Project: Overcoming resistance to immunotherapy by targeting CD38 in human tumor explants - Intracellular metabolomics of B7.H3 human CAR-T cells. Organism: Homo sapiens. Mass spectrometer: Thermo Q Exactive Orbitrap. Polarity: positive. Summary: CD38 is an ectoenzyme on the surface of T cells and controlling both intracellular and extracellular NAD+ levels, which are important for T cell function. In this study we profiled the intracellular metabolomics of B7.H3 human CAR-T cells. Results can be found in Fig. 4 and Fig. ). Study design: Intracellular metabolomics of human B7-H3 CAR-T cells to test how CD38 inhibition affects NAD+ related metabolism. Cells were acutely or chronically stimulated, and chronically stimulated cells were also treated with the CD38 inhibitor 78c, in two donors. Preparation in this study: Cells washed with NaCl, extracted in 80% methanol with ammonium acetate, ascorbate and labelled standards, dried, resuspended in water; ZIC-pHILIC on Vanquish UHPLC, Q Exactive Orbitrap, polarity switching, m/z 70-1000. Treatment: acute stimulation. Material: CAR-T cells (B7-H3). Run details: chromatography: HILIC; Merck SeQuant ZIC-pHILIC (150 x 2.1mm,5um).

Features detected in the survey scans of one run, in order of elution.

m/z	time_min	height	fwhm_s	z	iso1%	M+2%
232.120	1.42	1.0e6	5	-	-	-
195.088	1.42	9.9e5	5	-	-	-
211.119	1.42	9.6e5	5	-	-	-
218.104	1.42	9.3e5	5	-	-	-
143.082	1.42	9.2e5	5	-	-	-
161.082	1.42	8.9e5	5	-	-	-
89.071	1.42	8.9e5	5	-	-	-
129.066	1.42	8.6e5	5	-	-	-
223.119	1.42	8.4e5	5	-	-	-
183.124	1.42	8.1e5	5	-	-	-
134.072	1.42	8.0e5	5	-	-	-
172.108	1.42	7.9e5	6	-	-	-
195.125	1.42	7.8e5	5	-	-	-
236.115	1.42	7.6e5	5	-	-	-
124.051	1.42	7.5e5	5	-	-	-
192.125	1.42	7.3e5	5	-	-	-
185.104	1.42	7.1e5	5	-	-	-
177.077	1.42	7.1e5	5	-	-	-
247.131	1.42	7.1e5	5	-	-	-
189.114	1.42	7.0e5	5	-	-	-
178.098	1.42	6.9e5	5	-	-	-
182.104	1.42	6.8e5	5	-	-	-
222.135	1.42	6.8e5	6	-	-	-
234.135	1.42	6.8e5	5	-	-	-
84.056	1.42	6.7e5	5	-	-	-
171.088	1.42	6.7e5	5	-	-	-
219.099	1.42	6.7e5	5	-	-	-
224.115	1.42	6.6e5	5	-	-	-
259.130	1.42	6.6e5	7	-	-	-
180.088	1.42	6.6e5	5	-	-	-
199.119	1.42	6.3e5	5	-	-	-
146.093	1.42	6.3e5	6	-	-	-
250.130	1.42	6.3e5	6	-	-	-
155.082	1.42	6.1e5	5	-	-	-
238.130	1.42	6.1e5	8	-	-	-
216.125	1.42	6.1e5	5	-	-	-
210.099	1.42	6.1e5	5	-	-	-
204.125	1.42	6.1e5	5	-	-	-
196.109	1.42	5.9e5	5	-	-	-
129.102	1.42	5.9e5	5	-	-	-
233.115	1.42	5.8e5	5	-	-	-
127.050	1.42	5.7e5	5	-	-	-
221.104	1.42	5.6e5	5	-	-	-
180.113	1.42	5.6e5	5	-	-	-
222.099	1.42	5.6e5	5	-	-	-
181.072	1.42	5.6e5	5	-	-	-
235.130	1.42	5.5e5	7	-	-	-
263.126	1.42	5.3e5	7	-	-	-
156.113	1.42	5.3e5	5	-	-	-
194.093	1.42	5.3e5	5	-	-	-
75.055	1.42	5.2e5	5	-	-	-
246.135	1.42	5.2e5	5	-	-	-
207.088	1.42	5.1e5	5	-	-	-
196.120	1.42	4.9e5	5	-	-	-
248.115	1.42	4.9e5	7	-	-	-
245.115	1.42	4.9e5	5	-	-	-
198.099	1.42	4.8e5	8	-	-	-
113.082	1.42	4.6e5	5	-	-	-
180.077	1.42	4.5e5	5	-	-	-
152.093	1.42	4.5e5	5	-	-	-
225.135	1.42	4.5e5	6	-	-	-
162.103	1.42	4.4e5	5	-	-	-
221.115	1.42	4.3e5	7	-	-	-
227.114	1.42	4.3e5	8	-	-	-
229.120	1.42	4.3e5	5	-	-	-
231.136	1.42	4.3e5	6	-	-	-
187.098	1.42	4.3e5	5	-	-	-
251.125	1.42	4.3e5	8	-	-	-
219.124	1.42	4.3e5	5	-	-	-
204.088	1.42	4.2e5	5	-	-	-
157.097	1.42	4.2e5	5	-	-	-
203.104	1.42	4.2e5	5	-	-	-
174.088	1.42	4.1e5	8	-	-	-
214.109	1.42	4.1e5	5	-	-	-
235.119	1.42	4.0e5	6	-	-	-
261.146	1.42	4.0e5	8	-	-	-
198.088	1.42	4.0e5	7	-	-	-
99.067	1.42	4.0e5	5	-	-	-
244.120	1.42	4.0e5	5	-	-	-
166.109	1.42	3.9e5	5	-	-	-
230.104	1.42	3.9e5	6	-	-	-
234.099	1.42	3.9e5	5	-	-	-
114.055	1.42	3.9e5	5	-	-	-
252.109	1.42	3.7e5	6	-	-	-
225.099	1.42	3.7e5	8	-	-	-
198.124	1.42	3.7e5	5	-	-	-
273.146	1.42	3.5e5	7	-	-	-
203.093	1.42	3.5e5	5	-	-	-
186.124	1.42	3.4e5	5	-	-	-
217.109	1.42	3.4e5	5	-	-	-
182.129	1.42	3.4e5	5	-	-	-
174.078	1.42	3.4e5	5	-	-	-
139.050	1.42	3.4e5	5	-	-	-
241.120	1.42	3.4e5	5	-	-	-
114.103	1.42	3.3e5	6	-	-	-
115.050	1.42	3.3e5	5	-	-	-
176.082	1.42	3.2e5	5	-	-	-
85.040	1.42	3.2e5	5	-	-	-
243.136	1.42	3.2e5	6	-	-	-
215.104	1.42	3.1e5	5	-	-	-
265.141	1.42	3.0e5	8	-	-	-
271.130	1.42	3.0e5	7	-	-	-
153.066	1.42	3.0e5	5	-	-	-
111.075	1.42	3.0e5	5	-	-	-
228.124	1.42	3.0e5	5	-	-	-
654.333	1.60	1.2e6	9	1	40	-
627.535	1.60	5.7e5	10	1	47	-
838.561	1.60	4.3e5	13	1	44	-
887.563	1.60	3.2e5	8	1	57	-
744.591	1.62	2.6e6	17	1	43	-
724.528	1.62	2.3e6	15	1	42	20
748.528	1.62	1.5e6	14	1	51	-
702.214	1.62	1.3e6	8	1	61	50
814.632	1.62	1.2e6	20	1	56	-
904.592	1.62	1.1e6	12	1	49	-
777.233	1.62	7.5e5	9	1	68	29
744.554	1.62	6.3e5	15	-	-	-
856.585	1.62	6.2e5	13	1	59	-
638.337	1.62	5.7e5	8	-	-	-
902.577	1.62	5.0e5	13	1	52	-
800.616	1.62	5.0e5	17	-	-	-
830.569	1.62	4.1e5	14	-	-	-
788.547	1.62	3.5e5	9	-	-	-
880.589	1.62	3.4e5	13	1	69	-
750.543	1.64	2.5e6	15	1	51	-
832.586	1.64	2.3e6	14	1	59	-
772.621	1.64	2.2e6	14	1	49	-
820.622	1.64	2.1e6	14	1	47	-
818.607	1.64	2.0e6	15	1	50	-
752.559	1.64	1.7e6	15	1	46	27
371.101	1.64	1.6e6	13	1	26	17
790.573	1.64	1.4e6	13	1	57	-
780.553	1.64	1.2e6	15	1	47	-
554.177	1.64	1.2e6	10	1	48	28
746.570	1.64	1.1e6	14	-	-	-
716.559	1.64	9.3e5	14	1	51	-
776.232	1.64	9.3e5	10	3	100	-
768.553	1.64	8.5e5	15	1	53	-
774.544	1.64	7.9e5	14	1	55	-
764.559	1.64	7.7e5	13	1	50	-
766.537	1.64	7.2e5	15	-	-	-
463.131	1.64	7.0e5	10	1	49	-
680.481	1.64	6.7e5	13	1	51	-
663.456	1.64	6.7e5	13	1	50	-
722.511	1.64	6.5e5	15	1	51	-
774.600	1.64	6.4e5	14	1	56	-
850.251	1.64	5.7e5	9	1	78	64
780.590	1.64	5.4e5	17	1	45	-
742.575	1.64	5.2e5	14	1	45	-
480.158	1.64	5.2e5	10	-	-	-
190.072	1.64	5.1e5	12	-	-	-
777.562	1.64	5.1e5	16	-	-	-
860.616	1.64	4.3e5	13	1	52	-
858.600	1.64	4.1e5	12	-	-	-
445.121	1.64	4.0e5	9	-	-	-
690.541	1.64	3.8e5	14	-	-	-
468.390	1.64	3.4e5	14	-	-	-
248.059	1.64	3.4e5	8	-	-	-
924.271	1.64	3.3e5	13	1	78	70
738.544	1.64	3.3e5	17	1	62	-
712.528	1.64	3.2e5	10	-	-	-
836.615	1.66	2.2e6	13	1	42	-
701.560	1.66	1.4e6	19	-	-	-
223.064	1.66	1.4e6	14	-	-	-
389.112	1.66	1.4e6	12	1	30	19
297.083	1.66	1.3e6	13	-	-	-
338.342	1.66	1.1e6	15	1	25	-
399.251	1.66	1.1e6	12	-	-	-
772.585	1.66	7.2e5	14	1	61	-
778.574	1.66	7.2e5	16	1	53	-
816.588	1.66	6.7e5	13	1	54	-
450.380	1.66	5.4e5	10	-	-	-
756.553	1.66	4.5e5	15	1	63	-
814.688	1.66	4.2e5	20	-	-	-
854.572	1.66	3.8e5	13	-	-	-
678.479	1.66	3.8e5	10	-	-	-
730.539	1.66	3.8e5	16	-	-	-
87.400	1.66	3.6e5	19	-	-	-
729.591	1.66	3.3e5	16	-	-	-
355.070	1.66	3.2e5	12	-	-	-
504.322	1.66	3.0e5	9	-	-	-
704.580	1.68	1.8e6	20	-	-	-
771.609	1.68	9.1e5	20	-	-	-
714.606	1.68	6.8e5	13	1	53	-
675.544	1.68	4.4e5	22	-	-	-
746.661	1.68	3.6e5	9	-	-	-
693.831	1.68	3.1e5	13	-	-	-
686.574	1.70	7.6e5	10	1	41	-
811.667	1.70	3.3e5	19	-	-	-
742.635	1.70	3.2e5	7	-	-	-
427.304	1.72	6.2e5	17	-	-	-
343.154	1.72	5.5e5	16	-	-	-
355.285	1.72	4.1e5	10	-	-	-
119.082	1.74	2.1e6	5	-	-	-
422.348	1.74	1.1e6	14	-	-	-
128.118	1.74	9.3e5	12	-	-	-
362.291	1.74	8.4e5	14	-	-	-
813.684	1.74	7.6e5	23	-	-	-
537.216	1.74	6.0e5	16	-	-	-
702.566	1.74	4.8e5	12	-	-	-
747.573	1.74	3.9e5	15	-	-	-
305.175	1.74	3.6e5	15	-	-	-
689.559	1.74	3.0e5	16	-	-	-
281.139	1.76	2.5e6	16	-	-	-
437.194	1.76	2.4e6	15	1	25	-
327.253	1.76	1.8e6	15	1	21	-
387.193	1.76	1.8e6	15	-	-	-
135.081	1.76	1.4e6	21	-	-	-
153.114	1.76	9.8e5	8	-	-	-
329.005	1.76	9.8e5	13	-	-	-
387.311	1.76	8.5e5	17	-	-	-
345.264	1.76	6.8e5	14	-	-	-
184.074	1.76	5.9e5	19	-	-	-
397.201	1.76	5.6e5	17	-	-	-
367.246	1.76	5.6e5	14	-	-	-
705.586	1.76	5.4e5	20	-	-	-
107.086	1.76	4.4e5	21	-	-	-
313.274	1.76	4.1e5	16	-	-	-
452.285	1.76	4.0e5	15	-	-	-
572.336	1.76	3.8e5	15	-	-	-
457.239	1.76	3.7e5	17	-	-	-
390.322	1.76	3.1e5	16	-	-	-
331.002	1.76	3.1e5	13	-	-	-
404.220	1.76	3.1e5	13	-	-	-
111.092	1.78	1.7e6	8	-	-	-
517.292	1.78	1.1e6	7	-	-	-
243.183	1.78	6.4e5	17	2	40	-
405.322	1.78	3.7e5	15	-	-	-
459.239	1.78	3.5e5	17	-	-	-
154.098	1.80	2.2e6	5	-	-	-
360.181	1.80	2.1e6	14	1	21	-
487.281	1.80	1.5e6	10	1	32	-
473.265	1.80	1.5e6	13	1	28	-
155.093	1.80	1.3e6	5	-	-	-
448.329	1.80	1.2e6	10	-	-	-
117.066	1.80	1.2e6	5	-	-	-
168.113	1.80	1.1e6	5	-	-	-
220.120	1.80	9.4e5	5	-	-	-
142.098	1.80	9.4e5	9	-	-	-
144.113	1.80	9.0e5	5	-	-	-
217.120	1.80	7.7e5	5	-	-	-
208.120	1.80	7.4e5	19	-	-	-
421.318	1.80	6.6e5	6	-	-	-
204.125	1.80	4.8e5	8	-	-	-
505.412	1.80	4.3e5	16	-	-	-
282.142	1.81	3.7e5	15	-	-	-
299.222	1.81	3.3e5	14	-	-	-
536.213	1.83	1.7e6	17	-	-	-
105.034	1.83	1.6e6	21	-	-	-
327.008	1.83	1.1e6	14	-	-	-
441.208	1.83	9.6e5	16	1	29	-
458.235	1.83	9.3e5	16	-	-	-
235.165	1.83	6.7e5	10	-	-	-
518.276	1.83	6.4e5	15	-	-	-
453.168	1.83	5.0e5	17	-	-	-
524.373	1.85	1.0e6	15	1	28	-
276.196	1.85	7.5e5	15	-	-	-
147.040	1.85	5.7e5	12	-	-	-
171.138	1.85	4.8e5	13	-	-	-
295.118	1.85	4.5e5	19	-	-	-
522.357	1.85	4.2e5	21	-	-	-
345.275	1.85	4.2e5	9	-	-	-
535.217	1.85	4.2e5	16	-	-	-
388.197	1.85	3.9e5	14	-	-	-
666.429	1.85	3.5e5	14	-	-	-
519.186	1.85	3.4e5	19	-	-	-
364.151	1.87	1.6e6	10	1	19	-
316.212	1.87	1.5e6	13	1	20	-
290.171	1.87	4.4e5	10	-	-	-
280.137	1.87	4.2e5	16	-	-	-
622.402	1.87	4.2e5	14	-	-	-
490.323	1.89	1.1e6	13	1	31	-
496.341	1.89	1.1e6	17	1	29	-
369.352	1.89	9.8e5	25	1	34	-
534.350	1.89	9.6e5	12	1	31	-
191.164	1.89	6.4e5	9	-	-	-
578.376	1.89	6.1e5	13	1	42	-
240.121	1.89	5.7e5	10	-	-	-
317.244	1.89	3.4e5	8	-	-	-
482.361	1.89	3.3e5	15	-	-	-
239.128	1.91	8.8e5	10	-	-	-
269.211	1.91	3.6e5	10	-	-	-
369.080	1.91	3.2e5	9	-	-	-
390.072	1.93	1.7e6	8	-	-	-
446.297	1.93	1.1e6	10	1	23	-
296.132	1.93	1.1e6	12	1	25	-
192.139	1.93	1.0e6	10	-	-	-
309.227	1.93	6.4e5	9	-	-	-
403.125	1.93	4.5e5	26	-	-	-
402.270	1.95	9.8e5	10	-	-	-
163.133	1.95	8.4e5	10	-	-	-
249.160	1.95	7.0e5	10	-	-	-
608.387	1.95	6.1e5	13	-	-	-
358.244	1.95	5.2e5	13	-	-	-
209.104	1.95	4.8e5	13	-	-	-
652.412	1.95	4.3e5	12	-	-	-
124.051	1.95	4.0e5	7	-	-	-
288.290	1.95	3.9e5	20	-	-	-
169.072	1.95	3.4e5	12	-	-	-
224.056	1.95	3.2e5	10	-	-	-
113.060	1.95	3.1e5	9	-	-	-
565.363	1.95	3.1e5	8	-	-	-
211.097	1.97	2.5e6	8	-	-	-
251.186	1.97	1.9e6	9	1	15	-
301.130	1.97	3.6e5	15	-	-	-
233.079	1.99	1.5e6	9	-	-	-
366.148	1.99	4.7e5	7	-	-	-
91.054	1.99	3.6e5	9	-	-	-
352.133	2.01	2.2e6	8	1	20	-
210.149	2.01	1.7e6	10	1	15	-
520.334	2.01	1.5e6	10	1	32	-
564.360	2.01	1.1e6	13	-	-	-
691.187	2.01	8.3e5	6	-	-	-
225.196	2.01	7.2e5	16	-	-	-
239.176	2.01	5.9e5	16	-	-	-
202.119	2.01	5.6e5	9	-	-	-
220.133	2.01	4.4e5	9	-	-	-
398.115	2.01	4.1e5	6	-	-	-
505.213	2.01	3.9e5	5	-	-	-
142.032	2.01	3.9e5	6	-	-	-
371.327	2.01	3.1e5	14	-	-	-
256.127	2.01	3.0e5	8	-	-	-
97.076	2.03	2.5e6	7	-	-	-
476.307	2.03	2.3e6	9	1	24	-
259.119	2.03	1.5e6	13	-	-	-
307.111	2.03	1.4e6	8	-	-	-
302.114	2.03	1.0e6	9	-	-	-
170.093	2.03	8.1e5	6	-	-	-
102.066	2.03	7.8e5	9	-	-	-
130.098	2.03	7.3e5	7	-	-	-
189.070	2.03	7.3e5	8	-	-	-
208.120	2.03	7.2e5	6	-	-	-
361.151	2.03	6.9e5	27	-	-	-
314.161	2.03	6.9e5	27	-	-	-
144.113	2.03	6.9e5	7	-	-	-
159.113	2.03	5.2e5	10	-	-	-
184.108	2.03	4.8e5	13	-	-	-
158.093	2.03	4.0e5	9	-	-	-
379.070	2.03	3.5e5	6	-	-	-
156.113	2.03	3.3e5	10	-	-	-
331.140	2.05	1.6e6	12	-	-	-
334.140	2.05	9.3e5	8	-	-	-
360.061	2.05	6.3e5	9	-	-	-
237.170	2.05	5.8e5	7	-	-	-
280.129	2.05	5.8e5	23	-	-	-
183.102	2.05	5.8e5	8	-	-	-
209.092	2.05	5.8e5	48	-	-	-
273.135	2.05	5.6e5	19	-	-	-
234.088	2.05	5.6e5	17	-	-	-
269.186	2.05	4.8e5	12	-	-	-
313.130	2.07	1.9e6	9	-	-	-
240.232	2.07	1.8e6	12	-	-	-
111.081	2.07	3.0e5	7	-	-	-
119.082	2.09	1.8e6	5	-	-	-
198.186	2.09	6.4e5	14	-	-	-
266.173	2.09	6.2e5	6	-	-	-
371.228	2.09	4.2e5	6	-	-	-
223.108	2.09	4.2e5	14	-	-	-
152.107	2.09	3.4e5	26	-	-	-
193.061	2.10	2.2e6	8	-	-	-
193.144	2.12	1.2e6	8	-	-	-
327.202	2.12	9.9e5	7	-	-	-
312.146	2.12	9.2e5	14	-	-	-
196.061	2.12	7.4e5	8	-	-	-
353.146	2.12	5.9e5	8	-	-	-
250.132	2.14	2.5e6	8	-	-	-
251.176	2.14	2.3e6	8	1	19	-
135.102	2.14	1.7e6	6	-	-	-
218.093	2.14	1.5e6	13	-	-	-
242.284	2.14	1.5e6	19	1	21	-
326.135	2.14	1.5e6	16	1	26	-
156.139	2.14	1.3e6	9	-	-	-
303.145	2.14	1.1e6	12	-	-	-
246.243	2.14	9.2e5	14	-	-	-
275.150	2.14	6.6e5	8	-	-	-
100.063	2.14	6.0e5	8	-	-	-
246.088	2.14	3.9e5	19	-	-	-
212.201	2.16	1.5e6	9	-	-	-
181.061	2.16	1.3e6	8	-	-	-
212.165	2.16	1.2e6	7	-	-	-
155.118	2.16	9.8e5	9	-	-	-
130.087	2.16	8.4e5	9	-	-	-
269.101	2.16	7.0e5	15	-	-	-
310.249	2.16	6.0e5	8	-	-	-
400.245	2.16	5.6e5	8	-	-	-
255.106	2.16	5.1e5	9	-	-	-
198.113	2.16	4.8e5	16	-	-	-
270.085	2.16	4.7e5	12	-	-	-
163.087	2.16	4.7e5	12	-	-	-
229.109	2.16	4.4e5	27	-	-	-
287.088	2.16	3.9e5	34	-	-	-
225.124	2.16	3.2e5	21	-	-	-
102.092	2.16	3.2e5	29	-	-	-
405.141	2.18	2.0e6	10	1	21	-
154.098	2.18	1.9e6	6	-	-	-
193.109	2.18	1.7e6	5	-	-	-
163.098	2.18	1.7e6	6	-	-	-
179.093	2.18	1.6e6	5	-	-	-
155.093	2.18	1.6e6	5	-	-	-
340.176	2.18	1.4e6	8	-	-	-
